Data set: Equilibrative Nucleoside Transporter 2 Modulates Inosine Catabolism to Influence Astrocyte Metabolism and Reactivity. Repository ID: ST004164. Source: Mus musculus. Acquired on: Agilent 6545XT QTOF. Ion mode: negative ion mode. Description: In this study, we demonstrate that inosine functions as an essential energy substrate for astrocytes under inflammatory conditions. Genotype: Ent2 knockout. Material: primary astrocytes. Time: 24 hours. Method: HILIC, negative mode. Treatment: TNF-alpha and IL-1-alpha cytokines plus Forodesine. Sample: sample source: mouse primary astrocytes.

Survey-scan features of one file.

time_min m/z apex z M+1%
3.81 411.0 2.8e3 - -
3.81 575.0 1.5e3 - -
3.81 755.0 1.3e3 - -
3.81 657.0 1.3e3 - -
3.81 493.0 1.3e3 - -
3.81 263.0 1.3e3 - -
3.81 837.0 1.2e3 - -
3.81 919.0 1.0e3 - -
3.81 509.0 7.1e2 - -
3.81 934.9 6.3e2 - -
3.81 225.0 4.5e2 - -
3.82 345.0 2.7e3 - -
3.82 329.0 2.6e3 - -
3.82 591.0 1.8e3 - -
3.82 673.0 1.3e3 - -
3.82 427.0 9.2e2 - -
3.82 770.9 8.4e2 - -
3.82 852.9 7.4e2 - -
3.82 97.0 5.3e2 - -
3.83 427.0 1.4e3 - -
3.83 181.0 1.2e3 - -
3.83 606.9 1.1e3 - -
3.83 247.0 1.1e3 - -
3.83 509.0 9.1e2 - -
3.83 443.0 6.4e2 - -
3.83 786.9 5.8e2 - -
3.83 868.9 4.7e2 - -
3.84 524.9 7.6e2 - -
3.84 704.9 5.6e2 - -
3.84 541.0 4.3e2 - -
3.85 99.0 1.8e3 - -
3.85 361.0 1.1e3 - -
3.85 622.9 7.1e2 - -
3.85 376.9 4.3e2 - -
3.86 337.0 6.6e2 - -
3.86 278.9 5.4e2 - -
3.86 540.9 4.4e2 - -
3.86 442.9 6.3e2 - -
3.88 157.0 6.0e3 - -
3.88 360.9 7.5e2 - -
3.88 217.0 5.4e2 - -
3.89 201.0 3.7e2 - -
3.90 119.0 6.3e3 1 7
3.90 221.0 8.5e2 - -
3.91 88.0 4.9e2 - -
3.91 159.0 4.5e2 - -
3.94 227.1 5.6e2 - -
3.96 85.0 7.9e2 - -
3.97 83.0 2.6e3 - -
3.97 128.0 5.1e2 - -
3.98 98.9 2.2e4 - -
3.98 100.9 5.9e3 - -
3.99 145.1 8.4e3 1 6
3.99 127.1 1.5e3 - -
4.00 167.0 6.7e2 - -
4.02 183.0 7.7e2 - -
4.06 74.0 1.1e3 - -
4.06 87.0 6.5e2 - -
4.06 131.0 4.2e2 - -
4.07 104.0 2.1e3 - -
4.08 77.0 7.8e2 - -
4.09 61.0 3.9e2 - -
4.11 99.0 5.3e2 - -
4.13 168.0 5.0e2 - -
4.14 242.1 1.8e4 1 5
4.14 316.1 6.6e3 1 9
4.14 171.0 8.3e2 - -
4.20 129.0 1.8e3 - -
4.20 151.0 3.7e2 - -
4.20 85.0 2.5e4 1 3
4.20 167.0 6.5e2 - -
4.23 131.0 5.5e2 - -
4.26 536.1 1.2e3 - -
4.27 214.0 7.7e3 1 5
4.27 79.0 1.6e3 - -
4.28 140.0 1.3e3 - -
4.30 100.9 5.5e3 - -
4.30 83.0 2.0e3 - -
4.30 98.9 2.1e4 - -
4.35 71.0 6.5e2 - -
4.37 179.1 5.9e4 1 4
4.37 161.0 3.6e3 - -
4.38 87.0 3.3e3 - -
4.38 125.0 1.0e3 - -
4.38 359.1 9.7e2 - -
4.38 239.1 3.9e2 - -
4.39 99.0 1.1e3 - -
4.40 117.0 1.8e3 - -
4.45 73.0 8.2e3 - -
4.45 288.1 4.7e2 - -
4.46 146.0 2.2e3 - -
4.46 147.0 9.6e2 - -
4.46 324.1 3.8e2 - -
4.47 421.1 8.3e3 1 11
4.47 306.1 2.2e3 - -
4.47 174.0 2.0e3 - -
4.47 130.1 2.0e3 - -
4.47 459.0 7.2e2 - -
4.47 101.0 5.8e2 - -
4.48 88.0 3.6e3 - -
4.48 103.0 6.2e2 - -
4.48 115.0 5.4e2 - -
4.48 129.0 5.4e2 - -
4.50 419.1 2.7e3 1 13
4.52 168.0 1.5e3 - -
4.53 102.1 3.2e4 1 3
4.53 146.0 2.5e4 1 5
4.53 128.0 4.9e3 - -
4.53 184.0 2.0e3 - -
4.53 331.1 5.0e2 - -
4.53 74.0 4.6e2 - -
4.58 61.0 4.1e2 - -
4.58 157.0 4.0e2 - -
4.62 307.1 7.7e2 - -
4.63 88.0 8.9e3 - -
4.63 132.0 8.4e3 - -
4.64 170.0 8.7e2 - -
4.64 154.0 5.6e2 - -
4.65 115.0 5.0e3 - -
4.65 71.0 4.7e3 1 7
4.65 133.0 5.4e3 - -
4.65 73.0 3.1e3 - -
4.65 89.0 1.9e3 - -
4.70 225.1 2.8e3 - -
4.70 160.1 5.9e2 - -
4.70 116.1 3.7e2 - -
4.71 79.0 6.1e2 - -
4.82 424.0 4.9e2 - -
4.83 386.0 5.2e3 1 9
4.85 79.0 2.8e3 - -
4.86 81.0 1.5e3 - -
4.90 157.0 7.8e2 - -
4.93 141.0 8.3e2 - -
4.93 61.0 5.1e2 - -
4.98 95.0 9.2e2 - -
5.01 346.1 2.4e3 - -
5.10 606.1 1.2e4 1 12
5.10 644.0 8.7e2 - -
5.10 165.0 5.4e2 - -
5.10 628.1 4.0e2 - -
5.10 190.0 4.9e2 - -
5.11 97.0 7.8e3 - -
5.11 121.0 2.4e3 - -
5.11 146.0 2.1e3 - -
5.11 77.0 1.5e3 - -
5.11 540.1 1.2e3 - -
5.11 80.0 1.1e3 - -
5.12 662.1 1.9e3 1 19
5.15 197.0 6.2e2 - -
5.15 333.1 1.4e3 - -
5.17 141.0 7.9e2 - -
5.20 154.9 1.3e3 - -
5.20 136.9 4.6e2 - -
5.20 157.0 4.7e2 - -
5.21 77.0 4.7e3 - -
5.21 173.0 1.4e3 - -
5.22 119.0 2.1e3 - -
5.23 487.1 4.9e2 - -
5.23 428.0 3.6e2 - -
5.24 79.0 4.9e4 - -
5.24 323.0 1.6e3 - -
5.24 248.0 8.9e2 - -
5.24 190.0 7.7e2 - -
5.24 232.0 6.8e2 - -
5.24 317.1 6.4e2 - -
5.24 165.0 4.9e2 - -
5.25 146.0 3.0e3 - -
5.25 210.0 2.3e3 - -
5.25 97.0 9.9e2 - -
5.25 87.0 3.6e2 - -
5.26 524.1 2.1e3 - -
5.26 63.0 5.6e2 - -
5.28 111.0 4.5e2 - -
5.29 85.0 7.0e3 - -
5.29 173.0 1.4e3 - -
5.29 154.9 1.2e3 - -
5.29 129.0 8.9e2 - -
5.29 134.0 6.0e2 - -
5.29 141.0 4.6e2 - -
5.31 136.9 4.0e2 - -
5.33 445.1 2.3e3 - -
5.33 565.0 2.0e3 - -
5.34 369.0 5.1e2 - -
5.34 347.0 2.3e4 1 7
5.34 385.0 9.9e2 - -
5.37 197.0 5.0e2 - -
5.39 229.0 4.2e2 - -
5.39 87.0 3.7e2 - -
5.43 422.5 2.1e3 - -
5.43 423.0 5.7e2 - -
5.44 330.9 8.8e2 - -
5.44 216.9 6.8e2 - -
5.44 194.9 1.5e4 - -
5.44 176.9 7.2e3 - -
5.44 236.9 3.8e3 - -
5.44 354.1 2.5e3 - -
5.44 63.0 2.5e3 - -
5.44 174.9 1.1e3 - -
5.44 232.9 1.1e3 - -
5.44 254.9 1.1e3 - -
